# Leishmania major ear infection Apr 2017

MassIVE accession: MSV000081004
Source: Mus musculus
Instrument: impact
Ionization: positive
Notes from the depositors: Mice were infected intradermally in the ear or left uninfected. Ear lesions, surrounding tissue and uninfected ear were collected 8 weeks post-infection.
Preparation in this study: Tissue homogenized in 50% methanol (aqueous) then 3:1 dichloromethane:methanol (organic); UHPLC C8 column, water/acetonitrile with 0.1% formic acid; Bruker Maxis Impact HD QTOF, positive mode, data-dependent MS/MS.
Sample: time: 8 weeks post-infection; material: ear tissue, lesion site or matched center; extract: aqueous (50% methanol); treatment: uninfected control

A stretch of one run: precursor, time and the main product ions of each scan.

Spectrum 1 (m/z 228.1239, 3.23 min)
217.1185; 10000 | 194.0738; 9346 | 176.0639; 5820 | 218.0747; 3340 | 158.0530; 2576 | 192.0954; 1648 | 226.1230; 1562 | 217.0511; 1537 | 209.1037; 1390 | 197.1002; 1185 | 181.0322; 961 | 182.0165; 936 | 200.0619; 936 | 217.0827; 841 | 198.0310; 798 | 199.0412; 738 | 193.0989; 695 | 202.0945; 678 | 195.0842; 670 | 187.0418; 652 | 218.1095; 652 | 201.0898; 627

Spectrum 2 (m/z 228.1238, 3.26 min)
217.1172; 10000 | 194.0754; 4836 | 158.0515; 1777 | 176.0627; 1609 | 209.1055; 1461 | 226.1268; 1388 | 140.0423; 1230 | 218.1107; 905 | 200.0610; 894 | 218.0739; 851 | 212.0829; 694 | 181.0373; 610 | 199.0697; 599 | 192.0972; 557 | 104.9584; 536 | 155.0038; 526 | 225.0656; 515 | 194.0193; 505 | 195.0749; 505 | 191.0150; 494 | 219.0783; 494 | 170.0681; 484

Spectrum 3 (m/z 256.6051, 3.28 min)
107.0903; 10000 | 135.0869; 3411 | 105.0756; 3074 | 91.0593; 2240 | 110.9813; 2109 | 98.9831; 1979 | 84.9653; 1588 | 144.9624; 1484 | 191.0250; 1459 | 86.0270; 1432 | 209.0321; 1432 | 81.0785; 1354 | 119.0888; 1276 | 123.0435; 1250 | 236.0906; 1198 | 157.0477; 1120 | 132.0523; 1094 | 182.0338; 1068 | 227.0265; 1042 | 154.9741; 989 | 211.0888; 989 | 118.0383; 938

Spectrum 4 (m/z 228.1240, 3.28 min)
217.1177; 10000 | 194.0777; 4109 | 176.0593; 2969 | 226.1215; 2566 | 201.0852; 2209 | 140.0427; 1971 | 209.1070; 1829 | 218.0728; 1710 | 135.0872; 1497 | 208.1163; 1472 | 169.0570; 1401 | 98.9824; 1306 | 200.0640; 1235 | 118.9755; 1116 | 118.9479; 1093 | 216.0452; 998 | 181.0311; 950 | 180.0477; 927 | 91.0603; 879 | 132.0467; 879 | 201.0032; 879 | 216.9134; 879

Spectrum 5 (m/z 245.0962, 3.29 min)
107.0912; 10000 | 91.0610; 6929 | 135.0857; 6143 | 132.0502; 5845 | 119.0923; 4980 | 110.9815; 4045 | 105.0752; 3071 | 119.0645; 2979 | 98.9816; 2866 | 123.0441; 2397 | 128.9913; 2191 | 116.9939; 2041 | 209.0556; 2023 | 109.0707; 1854 | 165.0127; 1816 | 236.0910; 1666 | 147.0026; 1648 | 124.9975; 1573 | 156.0483; 1517 | 94.9872; 1423 | 108.0942; 1423 | 133.0399; 1423

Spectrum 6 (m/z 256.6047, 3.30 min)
107.0915; 10000 | 91.0617; 7124 | 133.0727; 5908 | 135.0838; 4089 | 128.9893; 3228 | 105.0754; 2908 | 74.9463; 2651 | 119.0913; 2556 | 98.9814; 2396 | 154.9597; 2205 | 252.9657; 2013 | 123.0442; 1981 | 243.0168; 1981 | 105.0489; 1853 | 225.0267; 1630 | 102.9750; 1565 | 116.9905; 1565 | 114.0331; 1470 | 84.9675; 1278 | 202.9905; 1182 | 108.0775; 1118 | 181.0190; 1054

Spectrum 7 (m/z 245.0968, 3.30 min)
107.0918; 10000 | 135.0855; 7603 | 123.0450; 6294 | 132.0492; 6230 | 91.0610; 5049 | 154.9453; 4377 | 119.0920; 4058 | 98.9812; 3833 | 110.9808; 3547 | 105.0764; 3164 | 169.0549; 2747 | 119.0666; 2588 | 190.9685; 2460 | 133.1071; 2428 | 191.0260; 2268 | 146.9985; 2141 | 173.0147; 2141 | 165.0105; 1949 | 92.0660; 1885 | 133.0723; 1885 | 209.0535; 1885 | 84.9661; 1757

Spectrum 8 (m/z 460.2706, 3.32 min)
119.0911; 10000 | 107.0913; 3750 | 432.2164; 1849 | 135.0843; 1730 | 415.2124; 1133 | 91.0602; 979 | 120.0979; 905 | 83.0573; 671 | 105.0762; 546 | 414.2110; 507 | 184.0786; 495 | 281.1353; 438 | 460.2683; 398 | 85.0351; 381 | 434.2159; 319 | 136.0894; 302 | 136.9352; 302 | 433.2140; 302

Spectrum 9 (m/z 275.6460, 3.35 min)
81.0758; 10000 | 95.0922; 9771 | 91.0625; 7188 | 93.0759; 4609 | 136.9357; 4609 | 107.0904; 4563 | 79.0612; 3826 | 169.9377; 3179 | 184.0737; 2856 | 190.9646; 2443 | 228.9790; 2443 | 133.0713; 2258 | 261.2239; 2258 | 207.9803; 2166 | 104.1110; 2120 | 172.9596; 1936 | 216.9773; 1936 | 163.1513; 1752 | 213.0119; 1705 | 84.9656; 1659 | 236.9686; 1659 | 119.0922; 1613

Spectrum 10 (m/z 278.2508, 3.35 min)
81.0762; 10000 | 79.0618; 5020 | 95.0923; 4851 | 107.0925; 4680 | 93.0771; 3127 | 105.0752; 2297 | 91.0635; 2042 | 83.0919; 1830 | 149.1424; 1681 | 261.2187; 1681 | 104.1128; 1553 | 147.1206; 1511 | 184.0783; 1489 | 133.0744; 1447 | 131.0918; 1298 | 210.9225; 1298 | 84.9660; 1277 | 160.1268; 1277 | 135.1251; 1191 | 109.1076; 1170 | 110.1127; 1128 | 119.0911; 1128

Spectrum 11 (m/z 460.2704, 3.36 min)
119.0910; 10000 | 107.0918; 6694 | 135.0857; 2812 | 415.2098; 2266 | 432.2160; 1708 | 120.0954; 1428 | 119.0654; 1239 | 83.0560; 1083 | 460.2658; 848 | 184.0741; 692 | 136.0898; 681 | 367.1513; 681 | 105.0759; 603 | 252.0208; 603 | 91.0648; 591 | 143.0187; 580 | 414.2049; 513 | 79.0627; 502 | 335.8515; 446 | 416.2325; 435 | 85.0348; 413 | 433.2258; 402

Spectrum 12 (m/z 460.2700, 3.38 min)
119.0914; 10000 | 107.0911; 6201 | 135.0845; 4509 | 415.2133; 3494 | 432.2162; 2905 | 85.0347; 1925 | 120.0947; 1639 | 184.0760; 1569 | 133.0707; 1550 | 414.2116; 1372 | 125.0056; 1320 | 416.2302; 1301 | 172.9588; 1052 | 86.0951; 998 | 287.9294; 820 | 239.1912; 731 | 433.2220; 731 | 79.0633; 660 | 458.3088; 641 | 177.9538; 624 | 186.0628; 606 | 312.1058; 588

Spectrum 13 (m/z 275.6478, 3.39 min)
81.0784; 10000 | 79.0608; 5127 | 93.0770; 4690 | 95.0909; 4036 | 91.0614; 3455 | 86.1039; 3091 | 154.9439; 2981 | 105.0761; 2874 | 190.9657; 2800 | 136.9367; 2146 | 107.0898; 2073 | 261.2275; 2036 | 105.0521; 1927 | 216.9854; 1709 | 234.9530; 1709 | 198.9692; 1637 | 170.0648; 1490 | 126.0102; 1455 | 190.9255; 1455 | 182.0849; 1418 | 124.9999; 1382 | 178.0613; 1382

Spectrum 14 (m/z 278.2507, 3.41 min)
184.0772; 10000 | 104.1130; 7856 | 154.9465; 6128 | 190.9650; 5601 | 136.9370; 5156 | 95.0935; 4490 | 216.9809; 3596 | 81.0772; 3379 | 93.0772; 3240 | 125.0063; 3179 | 172.9569; 2979 | 86.1047; 2964 | 149.0160; 2145 | 240.1015; 1759 | 79.0620; 1744 | 131.0068; 1713 | 228.9830; 1698 | 180.9582; 1636 | 112.9976; 1559 | 198.9730; 1373 | 91.0603; 1219 | 118.9252; 1219

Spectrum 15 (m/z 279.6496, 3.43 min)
104.1132; 10000 | 190.9664; 9258 | 184.0769; 9087 | 136.9371; 7280 | 86.1028; 6938 | 81.0775; 6914 | 154.9459; 6890 | 125.0048; 5864 | 172.9559; 5244 | 112.9989; 4377 | 79.0618; 4255 | 95.0912; 4036 | 180.9620; 3696 | 216.9835; 3159 | 118.9260; 2756 | 91.0612; 2366 | 149.0164; 2183 | 131.0071; 2048 | 98.9902; 2036 | 93.0766; 1914 | 228.9820; 1830 | 198.9702; 1598

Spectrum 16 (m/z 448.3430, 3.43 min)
85.0355; 10000 | 448.3436; 3398 | 81.0765; 1866 | 93.0772; 1442 | 79.0626; 1437 | 95.0932; 1107 | 91.0620; 933 | 184.0806; 933 | 119.0918; 559 | 129.0822; 492 | 311.2621; 492 | 86.1034; 481 | 190.9685; 458 | 377.2592; 430 | 125.0047; 425 | 105.0752; 419 | 144.1099; 391 | 376.2576; 391 | 117.0768; 363 | 131.0866; 358 | 121.0730; 352 | 86.0382; 335

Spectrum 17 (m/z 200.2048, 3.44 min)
200.2048; 10000 | 88.0832; 1549 | 102.0976; 779 | 116.1122; 681 | 165.0885; 414 | 156.0907; 365 | 166.1015; 357 | 147.1016; 324 | 149.0640; 316 | 134.0128; 308 | 132.1021; 300 | 97.0794; 284 | 107.0916; 276 | 158.1626; 276 | 178.0553; 276 | 82.0705; 260 | 179.9758; 260 | 161.1368; 251 | 176.9799; 251 | 86.0640; 243 | 186.0956; 243 | 196.0694; 243

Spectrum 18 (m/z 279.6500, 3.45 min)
172.9557; 10000 | 184.0764; 8896 | 104.1132; 7246 | 86.1023; 6787 | 154.9469; 6616 | 81.0785; 6235 | 190.9668; 5825 | 136.9362; 4834 | 79.0617; 4519 | 216.9837; 4189 | 118.9263; 3245 | 91.0618; 2866 | 125.0052; 2834 | 95.0913; 2646 | 198.9715; 2300 | 105.0767; 2205 | 105.0506; 1906 | 180.9634; 1700 | 149.0196; 1669 | 112.9950; 1591 | 93.0747; 1433 | 109.1056; 1370

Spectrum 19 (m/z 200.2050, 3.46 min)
200.2056; 10000 | 88.0823; 1907 | 102.0986; 1015 | 116.1108; 440 | 103.1040; 352 | 130.1289; 334 | 95.0568; 288 | 178.0847; 282 | 97.1069; 258 | 194.9828; 258 | 98.0761; 205 | 114.9842; 200 | 140.9681; 194 | 91.0617; 182 | 102.9538; 182 | 176.9774; 182 | 97.0143; 170 | 174.1051; 170 | 102.0793; 164 | 131.0086; 158 | 120.0175; 153 | 170.9912; 153

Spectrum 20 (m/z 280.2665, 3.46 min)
86.1034; 10000 | 184.0780; 8735 | 81.0767; 8491 | 104.1128; 7754 | 190.9680; 7451 | 154.9458; 7183 | 172.9557; 5835 | 95.0909; 5142 | 91.0617; 4285 | 136.9360; 3999 | 79.0620; 3755 | 216.9806; 3489 | 93.0772; 3081 | 118.9260; 2959 | 125.0079; 2817 | 83.0936; 2469 | 112.9974; 2306 | 109.1075; 2123 | 208.9758; 1796 | 156.9815; 1775 | 198.9708; 1735 | 107.0933; 1653

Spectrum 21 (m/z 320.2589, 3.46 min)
320.2559; 10000 | 86.1021; 2375 | 172.9529; 1401 | 258.0213; 1331 | 311.1241; 1140 | 132.9764; 1093 | 125.0091; 1045 | 240.0989; 1021 | 178.0689; 950 | 203.9527; 879 | 318.2488; 807 | 184.1304; 784 | 202.8976; 760 | 316.0284; 736 | 207.9024; 689 | 259.9863; 689 | 275.9153; 665 | 125.9875; 641 | 163.0207; 641 | 234.9628; 641 | 83.0563; 618 | 174.8978; 618

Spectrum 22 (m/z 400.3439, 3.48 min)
85.0355; 10000 | 400.3435; 2245 | 398.2430; 1890 | 144.1069; 510 | 86.0391; 393 | 341.2690; 306

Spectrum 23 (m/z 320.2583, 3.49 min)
320.2605; 10000 | 318.2456; 5010 | 184.0751; 1971 | 102.0969; 1851 | 136.9396; 1428 | 154.9471; 1348 | 172.9624; 1227 | 271.0150; 1167 | 318.2132; 1147 | 272.9894; 1086 | 274.0483; 1086 | 91.0630; 945 | 104.1141; 925 | 233.9277; 825 | 258.0193; 825 | 216.9397; 805 | 240.1135; 805 | 302.0221; 805 | 141.9199; 765 | 284.0423; 745 | 314.0172; 745 | 187.0422; 724

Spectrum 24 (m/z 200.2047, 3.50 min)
200.2043; 10000 | 88.0830; 2441 | 102.0993; 828 | 162.9697; 712 | 121.1086; 523 | 158.9733; 523 | 139.9839; 494 | 81.0744; 465 | 102.0629; 465 | 101.1030; 450 | 198.1843; 436 | 119.0467; 421 | 82.0926; 407 | 85.0736; 392 | 77.0156; 378 | 85.1096; 363 | 97.1055; 334 | 105.0768; 334 | 83.0925; 320 | 190.9629; 320 | 131.0141; 305 | 176.9842; 305

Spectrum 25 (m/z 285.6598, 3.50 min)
172.9553; 10000 | 104.1132; 9531 | 184.0758; 8555 | 190.9668; 8237 | 86.1042; 7666 | 216.9820; 7515 | 154.9457; 5225 | 136.9351; 4861 | 198.9719; 4502 | 112.9969; 3101 | 131.0056; 3037 | 228.9799; 2803 | 167.0271; 2484 | 125.0043; 2229 | 98.9917; 1869 | 180.9632; 1847 | 102.9315; 1741 | 149.0137; 1528 | 240.0987; 1316 | 240.0374; 1168 | 246.9946; 1125 | 235.9982; 934

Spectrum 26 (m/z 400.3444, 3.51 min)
85.0358; 10000 | 398.2433; 6235 | 400.3427; 2474 | 86.0371; 367 | 341.2743; 367 | 144.1098; 328

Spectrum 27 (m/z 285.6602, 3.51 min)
104.1126; 10000 | 184.0772; 8931 | 86.1032; 6680 | 190.9662; 6196 | 172.9569; 5903 | 136.9370; 5361 | 154.9454; 5361 | 125.0067; 4272 | 216.9810; 3689 | 118.9271; 2311 | 180.9581; 1456 | 112.9968; 1223 | 131.0041; 1204 | 208.9859; 1204 | 246.9904; 971 | 192.9659; 854 | 234.9895; 854 | 198.9664; 835 | 167.0316; 777 | 228.8961; 738 | 228.9830; 738 | 237.1669; 679

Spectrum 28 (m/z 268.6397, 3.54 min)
190.9671; 10000 | 136.9366; 8081 | 104.1131; 7666 | 172.9560; 6548 | 184.0778; 5845 | 86.1050; 5654 | 154.9450; 4282 | 216.9820; 3994 | 162.9517; 3228 | 118.9273; 3164 | 198.9723; 2173 | 190.9268; 2076 | 125.0043; 1917 | 149.0181; 1885 | 166.0633; 1885 | 109.1032; 1853 | 112.9972; 1821 | 180.9617; 1821 | 185.0741; 1693 | 213.9451; 1693 | 138.9977; 1661 | 211.9307; 1533

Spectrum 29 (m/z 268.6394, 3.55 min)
172.9608; 10000 | 154.9476; 9160 | 184.0762; 8110 | 136.9385; 6470 | 104.1126; 5464 | 190.9655; 5044 | 118.9257; 3740 | 86.1026; 3696 | 125.0053; 3655 | 131.0051; 3613 | 173.9285; 2942 | 188.9303; 2856 | 216.9915; 2688 | 210.9327; 2563 | 240.1024; 2479 | 105.1168; 2311 | 181.9705; 2311 | 182.9497; 1975 | 105.0755; 1932 | 116.9901; 1932 | 81.0782; 1891 | 220.9100; 1555

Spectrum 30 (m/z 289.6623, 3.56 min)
86.1045; 10000 | 104.1140; 8940 | 184.0783; 7485 | 136.9361; 6943 | 190.9669; 6284 | 154.9477; 5942 | 216.9838; 5942 | 149.0193; 4058 | 172.9557; 3713 | 118.9265; 3257 | 125.0047; 3142 | 198.9713; 2886 | 112.9987; 2800 | 131.0075; 2629 | 199.9410; 2400 | 105.1163; 2142 | 256.0170; 2057 | 156.9805; 1914 | 102.0999; 1743 | 105.0747; 1628 | 139.0348; 1543 | 208.9373; 1486

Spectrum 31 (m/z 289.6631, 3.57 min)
184.0793; 10000 | 104.1120; 9600 | 86.1022; 6924 | 172.9536; 5518 | 154.9474; 5049 | 190.9688; 4583 | 136.9350; 3479 | 149.0154; 3044 | 198.9700; 2474 | 228.9816; 2374 | 231.9303; 2307 | 216.9829; 2241 | 118.9239; 2207 | 83.0929; 2140 | 251.9678; 1973 | 166.0685; 1907 | 240.0995; 1740 | 125.0089; 1705 | 142.9882; 1672 | 79.0613; 1639 | 180.9618; 1639 | 192.9230; 1605

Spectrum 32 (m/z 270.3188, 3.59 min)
270.3192; 10000 | 172.9581; 2009 | 136.9364; 1627 | 190.9696; 1549 | 154.9448; 1357 | 118.9257; 685 | 133.0706; 516 | 181.9740; 460 | 123.0437; 438 | 194.9565; 427 | 188.9505; 415 | 174.9921; 381 | 237.2238; 370 | 215.0143; 359 | 107.0842; 348 | 190.0537; 337 | 225.0232; 337 | 118.9839; 326 | 142.9855; 314 | 214.1292; 314 | 228.9860; 314 | 85.1092; 281

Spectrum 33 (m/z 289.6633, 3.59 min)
86.1038; 10000 | 154.9466; 7930 | 104.1131; 7510 | 184.0756; 5601 | 136.9349; 4434 | 190.9669; 3496 | 198.9707; 3301 | 131.0043; 3042 | 172.9540; 2622 | 216.9803; 2622 | 112.9950; 2168 | 199.9371; 2136 | 149.0179; 2007 | 162.9558; 1780 | 185.0811; 1619 | 180.9646; 1586 | 174.9856; 1554 | 125.0062; 1456 | 79.0615; 1423 | 197.9872; 1423 | 139.0349; 1392 | 240.1089; 1327

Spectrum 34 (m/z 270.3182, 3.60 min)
270.3184; 10000 | 136.9370; 1582 | 172.9549; 1439 | 154.9478; 1117 | 190.9682; 1015 | 104.1159; 449 | 118.9226; 449 | 133.0667; 425 | 85.1075; 417 | 208.9810; 315 | 119.0931; 283 | 156.9487; 275 | 217.9411; 275 | 185.0784; 267 | 135.0870; 260 | 168.9867; 260 | 174.9515; 260 | 208.9547; 260 | 81.0684; 252 | 102.9321; 252 | 241.0365; 252 | 233.9693; 244

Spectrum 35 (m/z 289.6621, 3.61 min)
184.0788; 10000 | 172.9541; 7168 | 190.9626; 6147 | 216.9808; 6099 | 81.0793; 5132 | 104.1130; 4758 | 125.0064; 4224 | 154.9433; 3689 | 149.0155; 3635 | 105.0765; 3530 | 136.9384; 3262 | 105.1186; 2942 | 131.0054; 2834 | 102.9303; 2354 | 214.9411; 2354 | 140.9884; 2246 | 105.9912; 2139 | 212.9901; 2139 | 214.8848; 2085 | 155.9922; 2032 | 241.9573; 1979 | 247.2322; 1979

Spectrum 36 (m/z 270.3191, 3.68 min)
270.3176; 10000 | 154.9452; 5449 | 190.9738; 4148 | 136.9381; 3076 | 102.9326; 2710 | 172.9534; 2441 | 84.9683; 1305 | 158.9407; 1137 | 149.0756; 1070 | 91.9651; 1003 | 147.0841; 1003 | 105.9832; 970 | 119.0901; 970 | 266.9391; 970 | 186.9862; 936 | 200.0820; 936 | 200.9885; 936 | 203.0758; 936 | 231.0750; 936 | 124.1283; 903 | 155.1117; 903 | 165.0132; 903

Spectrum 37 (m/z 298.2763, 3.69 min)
95.0923; 10000 | 190.9671; 9956 | 79.0613; 7500 | 81.0760; 6553 | 154.9497; 6338 | 172.9553; 5000 | 136.9357; 4053 | 228.9837; 3923 | 118.9247; 2759 | 82.0829; 2413 | 108.0799; 2156 | 93.0771; 2069 | 92.9552; 1810 | 228.8964; 1768 | 176.1587; 1724 | 234.9448; 1681 | 133.1039; 1552 | 175.9841; 1422 | 155.1438; 1379 | 168.0869; 1379 | 156.9825; 1337 | 161.1325; 1337

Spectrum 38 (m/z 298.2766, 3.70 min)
81.0778; 10000 | 190.9693; 8550 | 172.9569; 7217 | 154.9460; 4517 | 95.0899; 2178 | 93.0718; 2137 | 136.9349; 2137 | 83.0947; 2097 | 131.0057; 1936 | 155.1111; 1936 | 125.0076; 1854 | 79.0626; 1693 | 80.0574; 1492 | 148.0465; 1371 | 280.2603; 1371 | 75.9968; 1331 | 85.1084; 1331 | 253.9197; 1331 | 104.1208; 1250 | 175.1512; 1250 | 296.1667; 1250 | 155.0102; 1169

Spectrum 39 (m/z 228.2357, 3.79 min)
228.2362; 10000 | 88.0832; 2101 | 102.0972; 818 | 118.9717; 767 | 135.9517; 428 | 117.9827; 398 | 85.1132; 332 | 114.0210; 265 | 125.0901; 265 | 98.0713; 258 | 154.9488; 258 | 200.9551; 251 | 183.9426; 236 | 116.9774; 228 | 175.9873; 228 | 78.0500; 221 | 154.9676; 221 | 98.1096; 214 | 121.1064; 214 | 163.9278; 214 | 75.9449; 206 | 82.0759; 206

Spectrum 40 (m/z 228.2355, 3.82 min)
228.2365; 10000 | 88.0810; 1820 | 118.9740; 1351 | 144.0697; 807 | 81.0798; 751 | 86.1105; 676 | 83.0958; 638 | 145.0686; 600 | 186.9372; 600 | 160.0856; 563 | 186.1864; 563 | 105.0393; 544 | 209.1238; 544 | 102.0985; 525 | 182.0767; 525 | 128.9557; 507 | 164.9676; 507 | 172.0475; 507 | 194.0810; 488 | 202.8828; 488 | 79.0653; 469 | 173.1355; 469

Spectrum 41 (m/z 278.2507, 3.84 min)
81.0762; 10000 | 95.0922; 8843 | 79.0623; 5142 | 93.0766; 3760 | 105.0770; 2864 | 91.0613; 2428 | 109.1074; 2267 | 105.0512; 1544 | 261.2265; 1494 | 173.1374; 1444 | 117.0725; 1283 | 123.1227; 1221 | 278.2489; 1171 | 96.0951; 1121 | 136.9365; 1121 | 83.0921; 1083 | 119.0907; 1021 | 190.9740; 984 | 82.0800; 947 | 228.9388; 934 | 184.0822; 909 | 107.0929; 884

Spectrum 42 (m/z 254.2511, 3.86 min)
254.2548; 10000 | 83.0924; 6553 | 79.0611; 5210 | 97.1080; 4941 | 81.0773; 4368 | 97.0711; 4099 | 83.0581; 3525 | 95.0902; 3218 | 86.1025; 2605 | 237.2225; 2566 | 84.0894; 2529 | 86.0680; 2490 | 93.0753; 2452 | 128.1109; 2299 | 140.1193; 2184 | 114.0984; 2107 | 105.0488; 2031 | 135.1210; 1915 | 111.0863; 1648 | 83.1084; 1379 | 216.9419; 1379 | 109.1114; 1265

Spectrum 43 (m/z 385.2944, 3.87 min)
385.2950; 10000 | 149.0516; 1986 | 86.1054; 1886 | 98.1066; 1549 | 190.9607; 1279 | 210.9766; 1279 | 119.1047; 1179 | 184.0760; 1179 | 196.7886; 1145 | 134.0071; 1111 | 364.9991; 1044 | 163.0199; 1010 | 184.9448; 977 | 311.8735; 977 | 138.1329; 943 | 161.0591; 943 | 177.0462; 943 | 204.0904; 943 | 209.0608; 943 | 230.9595; 943 | 314.0630; 943 | 105.0783; 909

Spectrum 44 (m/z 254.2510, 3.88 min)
254.2514; 10000 | 83.0935; 9224 | 95.0932; 7031 | 100.0799; 5664 | 97.0710; 5435 | 111.0864; 5386 | 81.0768; 5298 | 237.2256; 4795 | 79.0598; 4749 | 97.1074; 4109 | 219.2122; 4109 | 109.1077; 3789 | 86.0663; 3242 | 93.0770; 3242 | 95.0540; 3105 | 84.9659; 2969 | 86.1041; 2786 | 84.0958; 2739 | 121.1088; 2649 | 142.1640; 2466 | 149.1369; 2421 | 163.1521; 2329

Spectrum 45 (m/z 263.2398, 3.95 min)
81.0765; 10000 | 95.0921; 8882 | 109.1100; 2365 | 263.2399; 2256 | 107.0894; 1913 | 79.0603; 1407 | 91.0617; 1282 | 93.0780; 1173 | 82.0823; 939 | 135.1226; 920 | 123.1228; 867 | 105.0503; 848 | 133.1074; 848 | 105.0783; 776 | 245.2351; 776 | 170.9678; 740 | 163.1518; 668 | 239.9407; 650 | 116.9756; 596 | 124.0095; 578 | 252.9782; 523 | 120.1018; 505

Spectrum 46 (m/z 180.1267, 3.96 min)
164.0275; 10000 | 97.9984; 7856 | 81.0789; 6904 | 116.0076; 5356 | 174.0523; 5239 | 169.1267; 5000 | 95.0559; 4761 | 79.0649; 4404 | 114.9944; 4404 | 146.0155; 4285 | 126.9784; 4048 | 122.0507; 3809 | 139.0869; 3809 | 120.0815; 3572 | 126.0576; 3452 | 74.9828; 3333 | 92.0300; 3333 | 164.1081; 3333 | 173.0519; 3333 | 119.0912; 3215 | 113.9672; 3096 | 120.9872; 3096

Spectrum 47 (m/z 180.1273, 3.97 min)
169.1212; 10000 | 146.0171; 5298 | 170.0550; 4102 | 81.0760; 4016 | 100.0376; 3503 | 92.9916; 3418 | 101.0190; 3333 | 110.0474; 3333 | 126.0800; 3333 | 177.0511; 3162 | 137.0354; 2905 | 173.1146; 2905 | 178.1288; 2905 | 160.1199; 2820 | 140.0215; 2734 | 170.0122; 2734 | 128.0070; 2649 | 173.0522; 2563 | 103.0264; 2478 | 116.0086; 2478 | 105.0066; 2393 | 151.9711; 2393

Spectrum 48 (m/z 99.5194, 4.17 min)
97.0180; 10000 | 98.0150; 3301 | 79.0246; 1650 | 88.0361; 1602 | 90.9552; 1116 | 80.9816; 874 | 97.1053; 874

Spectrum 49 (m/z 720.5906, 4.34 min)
184.0777; 10000 | 86.1037; 2632 | 125.0058; 1990 | 720.5865; 381 | 185.0803; 311

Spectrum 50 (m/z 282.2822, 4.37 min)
83.0924; 10000 | 95.0921; 6880 | 81.0774; 6099 | 282.2814; 5322 | 79.0623; 3623 | 247.2453; 3027 | 97.0726; 2729 | 265.2602; 2522 | 93.0762; 2385 | 125.1037; 2294 | 97.1070; 2271 | 86.0685; 2202 | 121.1082; 2018 | 135.1228; 1996 | 240.2757; 1903 | 107.0891; 1514 | 191.1810; 1490 | 139.1150; 1376 | 82.0835; 1331 | 111.1228; 1307 | 85.1097; 1284 | 128.1113; 1261

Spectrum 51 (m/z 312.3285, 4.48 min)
312.3292; 10000 | 88.0825; 3953 | 121.1065; 1783 | 173.1225; 1550 | 310.3135; 1511 | 268.3127; 1434 | 122.1096; 1240 | 129.0664; 1240 | 270.2798; 1240 | 133.0009; 1202 | 208.9299; 1163 | 209.9351; 1085 | 277.1367; 1085 | 107.0926; 1047 | 220.2221; 1047 | 81.0792; 969 | 177.0553; 969 | 257.0323; 930 | 91.0624; 853 | 118.9880; 814 | 290.1531; 814 | 187.9453; 698

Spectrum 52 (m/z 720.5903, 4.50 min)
184.0780; 10000 | 86.1037; 1877 | 125.0055; 1593 | 185.0800; 469

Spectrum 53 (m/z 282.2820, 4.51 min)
95.0926; 10000 | 282.2809; 7881 | 83.0919; 7646 | 81.0784; 6860 | 93.0779; 6587 | 79.0637; 6313 | 97.1081; 4980 | 135.1239; 4236 | 242.2559; 3333 | 86.0657; 3215 | 83.0568; 3098 | 121.1046; 2825 | 91.0648; 2354 | 114.0979; 2235 | 97.0708; 1960 | 84.1001; 1882 | 98.0529; 1372 | 125.1033; 1255 | 96.0950; 1216 | 100.0842; 1216 | 126.0984; 1216 | 109.0712; 1177

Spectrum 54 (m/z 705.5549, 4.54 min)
184.0775; 10000 | 86.1036; 2281 | 125.0056; 1721 | 185.0799; 693 | 383.1437; 652 | 327.0733; 496 | 439.2054; 397 | 495.2732; 335 | 104.1127; 315

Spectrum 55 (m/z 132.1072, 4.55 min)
97.0161; 10000 | 106.0217; 4922 | 107.0185; 3723 | 88.0113; 3691 | 117.9658; 3416 | 116.9765; 2153 | 98.0152; 1846 | 86.1077; 1508 | 102.9551; 1293 | 100.0190; 1046 | 74.9442; 1016 | 124.9361; 862 | 92.9555; 831 | 109.0286; 739 | 126.9614; 707 | 104.9539; 615 | 114.0960; 615 | 87.9932; 585 | 132.1046; 585 | 115.9661; 523 | 118.0775; 492 | 95.9578; 461

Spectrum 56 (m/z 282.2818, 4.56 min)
93.0766; 10000 | 81.0759; 9810 | 95.0908; 7402 | 282.2836; 7139 | 79.0613; 5801 | 100.0824; 5498 | 83.0941; 5039 | 86.0662; 3625 | 109.1068; 3589 | 107.0912; 2710 | 111.0879; 2556 | 121.1039; 2480 | 114.0980; 1908 | 135.1244; 1908 | 142.1299; 1680 | 86.1002; 1527 | 139.1156; 1488 | 77.0481; 1450 | 247.2441; 1375 | 95.0565; 1335 | 265.2610; 1335 | 107.0052; 1298

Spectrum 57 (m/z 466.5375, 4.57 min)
466.5358; 10000 | 360.2175; 668 | 85.1082; 612 | 393.4259; 612 | 211.9718; 594 | 173.1350; 575 | 399.4873; 575 | 84.0877; 519 | 155.0333; 501 | 291.9328; 501 | 362.1609; 482 | 83.0908; 464 | 146.9852; 464 | 185.0012; 445 | 422.3598; 427 | 464.1933; 427 | 113.0043; 408 | 285.8492; 408 | 369.2489; 408 | 375.1438; 390 | 95.0947; 371 | 251.1436; 371

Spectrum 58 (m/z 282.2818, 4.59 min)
83.0925; 10000 | 81.0780; 7759 | 95.0923; 7031 | 84.0879; 6509 | 93.0757; 6406 | 107.0914; 6406 | 86.0683; 5679 | 79.0632; 4792 | 97.1051; 4583 | 91.0616; 4375 | 83.0570; 4167 | 111.0829; 3645 | 282.2856; 3542 | 121.1084; 3489 | 149.1322; 3281 | 266.2847; 3074 | 81.0634; 2917 | 86.1026; 2551 | 177.1690; 2344 | 105.0530; 2135 | 203.1744; 1979 | 153.1197; 1875

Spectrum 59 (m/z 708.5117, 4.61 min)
184.0774; 10000 | 86.1040; 2847 | 125.0044; 1650 | 439.2020; 1310 | 327.0786; 1088 | 495.2669; 836 | 551.3343; 692 | 607.3942; 667 | 496.2679; 653 | 384.1457; 509 | 87.1082; 432 | 608.3951; 432 | 185.0822; 421 | 440.2084; 407 | 91.0601; 383 | 664.4582; 383 | 383.1472; 358

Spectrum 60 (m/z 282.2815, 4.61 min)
79.0621; 10000 | 83.0935; 8242 | 282.2826; 8032 | 81.0791; 5273 | 95.0917; 5063 | 86.0669; 4185 | 93.0748; 4185 | 98.1092; 3765 | 84.0875; 3723 | 100.0807; 3430 | 97.1061; 2888 | 149.1368; 2803 | 86.1074; 2761 | 133.0829; 2427 | 97.0728; 2343 | 128.1479; 2175 | 123.1222; 2051 | 107.0930; 1967 | 181.1649; 1925 | 121.1082; 1506 | 111.0862; 1465 | 266.2744; 1465

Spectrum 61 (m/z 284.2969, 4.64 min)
284.2979; 10000 | 84.0878; 3511 | 95.0920; 2695 | 81.0777; 2306 | 93.0772; 1243 | 83.0923; 1218 | 79.0621; 881 | 95.0553; 674 | 97.0714; 648 | 266.2915; 622 | 111.0868; 557 | 224.2452; 531 | 198.1848; 479 | 86.0660; 414 | 152.1602; 414 | 83.0542; 363 | 139.1102; 363 | 86.0987; 350 | 100.0786; 337 | 82.0769; 324 | 101.0881; 324 | 201.0231; 324

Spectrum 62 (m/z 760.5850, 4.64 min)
184.0774; 10000 | 86.1032; 1926 | 125.0047; 1530 | 185.0794; 525

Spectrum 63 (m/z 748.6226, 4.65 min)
184.0774; 10000 | 125.0051; 1699 | 86.1036; 1637 | 185.0807; 557
